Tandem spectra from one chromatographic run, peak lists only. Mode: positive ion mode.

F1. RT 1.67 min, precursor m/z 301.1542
98.067 82, 163.075 229, 165.090 1000, 181.135 61, 195.097 141, 207.091 93, 210.090 64, 211.085 165, 239.103 70, 241.149 146, 243.025 110, 247.091 72, 283.107 121, 285.130 114

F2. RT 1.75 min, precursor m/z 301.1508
138.080 80, 163.077 192, 165.090 1000, 166.091 129, 167.057 72, 185.068 149, 195.094 85, 211.088 197, 212.083 73, 239.083 255, 240.070 63, 241.143 73, 283.112 185, 284.122 91

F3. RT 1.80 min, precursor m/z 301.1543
120.041 78, 136.061 89, 163.074 452, 165.091 1000, 177.081 108, 179.021 75, 195.098 167, 207.098 97, 211.087 386, 235.083 86, 239.077 127, 247.079 77, 283.112 395, 284.108 70

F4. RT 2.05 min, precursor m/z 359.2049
163.075 117, 177.091 1000, 178.090 146, 179.024 104, 188.081 76, 191.092 59, 211.146 54, 212.148 74, 253.135 74, 313.152 54, 327.103 63, 336.234 59, 357.132 59, 357.262 202

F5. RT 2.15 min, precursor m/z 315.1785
111.989 81, 163.073 1000, 177.094 233, 195.097 113, 209.111 169, 219.094 132, 237.106 511, 238.103 240, 239.119 88, 251.112 108, 265.102 222, 266.100 198, 279.109 168, 280.116 86

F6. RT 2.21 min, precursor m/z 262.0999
95.079 31, 107.055 34, 120.084 90, 184.096 31, 216.065 38, 217.080 206, 218.085 84, 219.090 223, 220.108 25, 235.090 87, 244.086 30, 247.087 29, 249.090 40, 262.099 1000

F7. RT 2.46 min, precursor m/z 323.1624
124.990 316, 143.004 410, 161.016 559, 177.039 157, 179.024 714, 191.060 153, 209.069 226, 211.064 220, 222.102 1000, 229.075 379, 241.077 161, 247.086 169, 259.092 401, 277.102 207

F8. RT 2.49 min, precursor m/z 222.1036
95.087 87, 106.021 76, 123.082 54, 124.994 384, 134.110 76, 143.002 903, 149.033 58, 161.016 651, 162.025 62, 163.030 62, 165.018 56, 177.039 68, 179.023 1000, 180.027 66

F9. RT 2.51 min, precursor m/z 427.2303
161.014 35, 179.027 52, 211.065 26, 222.104 309, 223.104 31, 225.112 1000, 226.115 122, 229.077 45, 247.088 25, 259.087 43, 277.099 31, 327.113 100, 328.114 26, 345.123 74

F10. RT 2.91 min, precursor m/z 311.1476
95.044 81, 107.042 77, 109.026 241, 111.044 85, 121.046 92, 123.043 502, 135.040 119, 151.071 126, 163.066 166, 179.064 272, 207.077 83, 263.091 153, 292.225 64, 311.149 1000

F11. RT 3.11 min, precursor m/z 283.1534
96.058 118, 112.036 82, 121.069 78, 123.070 59, 129.073 105, 130.074 127, 150.081 89, 163.067 190, 177.088 1000, 185.081 86, 223.085 72, 224.094 78, 253.160 74, 257.106 65

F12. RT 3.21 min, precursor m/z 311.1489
111.045 59, 163.080 81, 165.087 100, 166.096 81, 167.066 64, 177.086 145, 179.028 45, 202.042 51, 209.123 41, 243.088 41, 269.055 53, 273.216 72, 293.230 77, 311.150 1000

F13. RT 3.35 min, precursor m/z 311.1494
91.063 27, 163.082 78, 164.081 39, 165.085 83, 177.097 102, 193.107 35, 207.091 51, 209.112 27, 241.141 45, 265.234 36, 275.202 36, 292.212 29, 298.048 43, 311.150 1000

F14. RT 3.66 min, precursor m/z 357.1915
93.068 114, 99.080 250, 109.064 349, 127.079 307, 143.000 79, 177.093 204, 179.018 153, 185.119 92, 225.131 90, 253.147 1000, 254.154 149, 271.156 414, 354.234 92, 355.267 88

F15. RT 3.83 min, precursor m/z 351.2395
109.100 510, 110.102 336, 155.103 284, 177.090 1000, 178.094 316, 179.021 310, 201.132 336, 211.050 271, 219.177 374, 247.088 323, 253.150 478, 254.134 271, 293.143 987, 349.195 671

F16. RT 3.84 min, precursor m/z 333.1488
124.987 58, 161.014 97, 163.078 70, 177.092 208, 179.021 151, 207.099 125, 209.106 61, 226.215 68, 270.240 1000, 271.240 169, 293.137 214, 327.121 63, 330.269 63, 331.212 71

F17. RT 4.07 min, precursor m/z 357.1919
97.059 57, 99.082 273, 105.075 59, 113.063 91, 117.052 67, 127.082 65, 146.100 56, 177.087 94, 253.148 1000, 254.151 123, 271.155 875, 272.156 146, 339.190 95, 355.241 70

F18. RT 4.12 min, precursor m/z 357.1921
91.055 52, 97.069 50, 99.080 187, 137.106 64, 177.090 154, 225.048 55, 253.146 928, 254.156 130, 257.144 96, 271.158 1000, 272.149 227, 339.186 126, 340.269 61, 355.259 59

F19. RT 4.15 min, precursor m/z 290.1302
99.080 177, 124.990 188, 143.000 235, 161.014 499, 179.022 1000, 180.023 83, 185.121 363, 186.120 107, 211.060 96, 227.203 157, 229.068 150, 247.087 129, 253.146 178, 259.082 73

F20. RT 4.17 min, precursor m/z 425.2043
124.992 276, 143.003 487, 161.014 555, 179.024 758, 241.077 215, 247.099 366, 290.129 1000, 297.104 505, 309.105 208, 327.115 683, 345.121 213, 395.139 958, 396.141 216, 413.152 268

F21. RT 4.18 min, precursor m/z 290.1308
99.080 295, 109.097 89, 124.991 323, 133.103 71, 143.003 445, 161.013 460, 179.023 1000, 185.117 474, 186.124 120, 197.032 131, 227.207 139, 229.072 67, 253.147 130, 254.142 119

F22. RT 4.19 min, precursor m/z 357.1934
99.084 333, 109.055 51, 113.058 47, 117.052 61, 124.988 70, 177.095 112, 179.030 68, 239.140 56, 253.146 1000, 254.153 132, 271.159 719, 272.157 140, 297.251 47, 339.179 134

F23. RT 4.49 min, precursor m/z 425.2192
99.079 149, 109.066 224, 121.097 109, 127.079 202, 133.104 80, 185.121 426, 253.147 1000, 254.147 186, 311.189 133, 339.181 217, 340.175 169, 357.210 87, 420.162 89, 423.218 106

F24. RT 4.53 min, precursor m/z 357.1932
87.044 62, 97.066 30, 99.080 330, 100.080 30, 109.093 30, 117.054 39, 177.089 157, 178.090 51, 185.115 43, 253.146 1000, 254.151 243, 271.156 895, 272.158 167, 339.182 87

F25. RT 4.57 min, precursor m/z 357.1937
87.045 45, 99.080 278, 100.084 23, 113.063 19, 117.057 29, 177.087 62, 207.103 18, 253.146 1000, 254.149 128, 255.161 22, 271.156 925, 272.158 128, 339.179 88, 340.187 22

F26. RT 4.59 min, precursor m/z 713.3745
87.044 11, 99.080 101, 109.098 12, 117.057 16, 185.120 33, 253.146 639, 254.148 105, 255.153 13, 271.157 1000, 272.160 168, 273.160 14, 339.181 239, 340.185 52

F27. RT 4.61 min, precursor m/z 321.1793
123.147 31, 135.097 28, 177.090 1000, 178.092 72, 207.101 216, 209.109 48, 223.132 76, 237.112 29, 247.045 30, 253.141 134, 254.147 25, 283.153 115, 319.181 38

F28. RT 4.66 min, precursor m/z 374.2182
95.085 38, 99.079 193, 124.998 47, 143.004 75, 147.106 33, 253.146 569, 254.151 157, 259.081 42, 268.265 539, 269.265 151, 271.156 1000, 272.159 249, 327.120 38, 339.184 182

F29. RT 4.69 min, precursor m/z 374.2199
99.080 238, 117.057 41, 124.987 42, 143.003 42, 147.098 40, 179.027 72, 253.146 784, 254.153 70, 268.261 711, 269.268 181, 271.156 1000, 272.168 124, 339.183 250, 340.176 47

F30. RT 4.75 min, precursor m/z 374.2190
87.046 73, 99.081 243, 125.003 52, 142.996 47, 177.090 58, 253.148 713, 254.149 103, 268.268 934, 269.268 261, 270.285 59, 271.157 1000, 272.156 143, 339.183 226, 340.182 70

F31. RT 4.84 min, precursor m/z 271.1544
87.046 264, 91.052 67, 93.072 269, 99.080 1000, 109.108 86, 117.048 94, 119.091 81, 129.080 92, 137.093 92, 185.122 206, 253.123 61

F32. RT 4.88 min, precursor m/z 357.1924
99.082 27, 177.092 21, 201.127 16, 211.138 24, 253.147 96, 254.150 20, 254.250 31, 271.155 148, 272.155 31, 298.277 1000, 299.062 33, 299.279 134, 331.207 20, 339.179 19

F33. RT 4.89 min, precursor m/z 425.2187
99.081 99, 109.064 277, 110.067 36, 127.076 188, 128.081 32, 185.116 336, 186.124 37, 253.145 1000, 254.152 206, 255.149 45, 321.170 34, 339.178 92, 381.195 41, 399.197 40

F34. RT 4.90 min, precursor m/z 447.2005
121.099 21, 127.079 16, 239.171 23, 253.144 148, 254.153 64, 255.165 19, 293.140 34, 339.181 62, 361.163 54, 419.178 56, 437.187 46, 444.368 19, 445.310 51, 447.201 1000

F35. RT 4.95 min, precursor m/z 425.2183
99.081 72, 109.066 260, 110.073 17, 127.078 190, 128.078 15, 185.118 318, 186.122 55, 253.146 1000, 254.147 185, 293.173 23, 321.164 32, 339.182 115, 342.270 16, 381.198 13

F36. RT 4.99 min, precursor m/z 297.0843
225.045 229, 227.023 85, 229.001 70, 248.989 177, 265.023 302, 266.018 102, 267.004 586, 268.003 136, 268.998 82, 281.052 403, 282.055 172, 283.031 1000, 284.035 319, 285.028 210

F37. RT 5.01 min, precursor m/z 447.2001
239.185 25, 253.145 122, 254.150 69, 293.132 97, 339.180 34, 361.164 57, 401.168 25, 405.179 41, 419.176 91, 420.193 39, 437.189 56, 444.376 54, 445.325 34, 447.199 1000

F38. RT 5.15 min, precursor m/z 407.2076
95.075 30, 109.067 108, 110.063 24, 129.070 33, 137.054 64, 168.098 49, 177.090 42, 183.125 24, 253.147 1000, 254.151 144, 255.139 45, 281.239 36, 321.174 67, 405.179 111

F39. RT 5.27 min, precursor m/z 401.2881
171.011 13, 173.126 15, 214.062 13, 227.061 14, 241.073 14, 243.045 19, 296.296 172, 297.190 23, 297.296 36, 306.171 12, 327.191 13, 346.687 31, 347.211 16, 401.288 1000

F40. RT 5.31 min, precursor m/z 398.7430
99.078 22, 133.083 36, 137.107 16, 145.111 21, 166.112 29, 177.087 21, 231.145 16, 239.174 20, 253.155 16, 261.114 17, 267.219 21, 279.206 17, 296.297 1000, 297.298 158

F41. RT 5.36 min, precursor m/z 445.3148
105.069 70, 133.102 64, 159.118 59, 163.072 135, 199.152 69, 225.042 137, 227.207 96, 287.201 107, 289.212 60, 326.305 682, 327.310 150, 427.329 75, 443.299 177, 445.312 1000

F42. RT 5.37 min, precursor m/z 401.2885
95.088 29, 105.060 26, 109.103 27, 130.081 30, 163.086 26, 169.149 26, 271.183 31, 285.214 25, 296.297 1000, 297.300 293, 298.290 63, 395.203 29, 399.293 65, 401.286 845

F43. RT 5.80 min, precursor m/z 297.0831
93.068 56, 225.045 232, 229.008 59, 248.988 95, 265.022 234, 266.019 70, 267.002 409, 268.006 106, 268.995 54, 281.050 295, 282.051 88, 283.030 1000, 284.031 206, 285.025 131

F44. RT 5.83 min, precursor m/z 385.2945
159.120 11, 167.055 19, 187.143 14, 207.032 19, 223.065 38, 225.042 164, 226.049 12, 281.051 17, 283.034 14, 299.062 80, 367.331 31, 368.338 10, 383.202 21, 385.292 1000

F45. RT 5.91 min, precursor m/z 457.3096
133.089 437, 177.118 299, 253.149 265, 289.169 489, 303.236 262, 333.191 1000, 375.202 292, 377.219 586, 399.279 299, 413.321 296, 421.231 491, 437.234 294, 454.309 287, 455.341 575

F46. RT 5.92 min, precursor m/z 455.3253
102.068 99, 133.087 321, 177.109 129, 235.171 121, 253.135 108, 289.166 156, 303.235 188, 333.187 358, 377.217 211, 393.224 118, 435.317 97, 452.329 100, 453.299 1000, 453.804 455

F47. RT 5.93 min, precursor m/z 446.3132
107.084 37, 109.103 22, 179.109 23, 213.163 23, 333.181 25, 375.193 21, 377.215 22, 393.343 36, 411.364 41, 421.264 22, 427.344 34, 443.330 1000, 443.779 111, 444.338 439

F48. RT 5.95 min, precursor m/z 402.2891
102.073 39, 133.089 73, 147.116 27, 185.126 32, 203.176 32, 233.077 29, 251.084 32, 277.099 28, 283.266 27, 377.232 49, 399.304 1000, 399.755 213, 400.309 452, 400.756 47

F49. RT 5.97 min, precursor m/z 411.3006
95.088 393, 107.057 325, 121.059 322, 133.085 275, 135.114 307, 138.097 307, 157.100 347, 199.142 329, 211.148 371, 213.165 314, 253.191 425, 393.347 1000, 394.334 254, 409.289 371

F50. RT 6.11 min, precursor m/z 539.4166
89.059 79, 111.074 55, 133.087 289, 177.109 84, 253.142 97, 254.141 43, 267.184 62, 271.150 52, 281.293 136, 282.282 1000, 283.283 180, 289.182 114, 299.305 141, 536.363 58

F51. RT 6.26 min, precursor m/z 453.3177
102.068 81, 133.086 93, 251.081 57, 253.146 47, 289.173 67, 333.187 121, 375.199 53, 377.208 127, 399.296 46, 438.361 54, 450.285 1000, 450.789 397, 451.296 323, 451.784 94

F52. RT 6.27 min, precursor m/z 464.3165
107.084 204, 133.100 194, 135.113 200, 147.120 206, 201.164 190, 287.204 307, 341.321 312, 343.334 327, 385.342 396, 403.319 330, 427.360 560, 428.360 230, 445.365 1000, 446.365 299

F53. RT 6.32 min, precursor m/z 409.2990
107.087 85, 133.090 70, 147.112 74, 207.052 79, 251.081 96, 277.093 66, 315.152 91, 370.369 68, 384.241 202, 395.366 198, 406.262 1000, 406.764 646, 407.264 189, 407.761 79

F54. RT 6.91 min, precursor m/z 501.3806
501.372 1000, 501.704 5

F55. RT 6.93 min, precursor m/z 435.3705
89.062 493, 91.056 149, 95.084 333, 105.071 153, 133.086 1000, 137.139 149, 239.153 231, 283.254 195, 359.038 206, 360.032 157, 375.302 244, 397.348 200, 398.358 149, 417.328 157

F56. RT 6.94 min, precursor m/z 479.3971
95.085 85, 133.093 142, 189.096 125, 283.178 74, 285.188 88, 301.294 147, 343.308 74, 383.330 95, 397.347 71, 401.340 138, 425.342 249, 426.350 119, 443.353 1000, 444.355 406

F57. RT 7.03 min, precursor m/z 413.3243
95.082 30, 109.094 22, 133.099 29, 147.117 21, 187.142 20, 213.162 21, 225.158 24, 255.230 23, 301.216 42, 333.193 31, 377.209 30, 393.349 44, 411.344 22, 413.324 1000

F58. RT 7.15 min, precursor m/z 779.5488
125.099 45, 177.081 38, 313.273 40, 332.216 42, 339.294 65, 340.287 45, 409.748 32, 445.336 38, 605.549 41, 647.473 83, 649.443 34, 691.488 43, 777.514 33, 779.546 1000

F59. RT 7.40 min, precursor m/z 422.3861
107.084 538, 121.101 394, 143.088 333, 145.103 697, 163.148 386, 173.134 621, 187.152 326, 273.264 318, 275.193 318, 311.244 659, 363.316 402, 402.361 341, 405.356 379, 407.330 1000

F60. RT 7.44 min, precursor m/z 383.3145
95.081 28, 107.084 46, 149.104 21, 310.311 33, 338.356 23, 366.309 56, 367.293 37, 380.191 25, 381.178 22, 381.307 41, 383.315 1000

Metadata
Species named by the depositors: Actinomyces
MS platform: micrOTOF-Q II
Treatment: monoculture
Study: Marine Actinos including LomC and Lym standards
Repository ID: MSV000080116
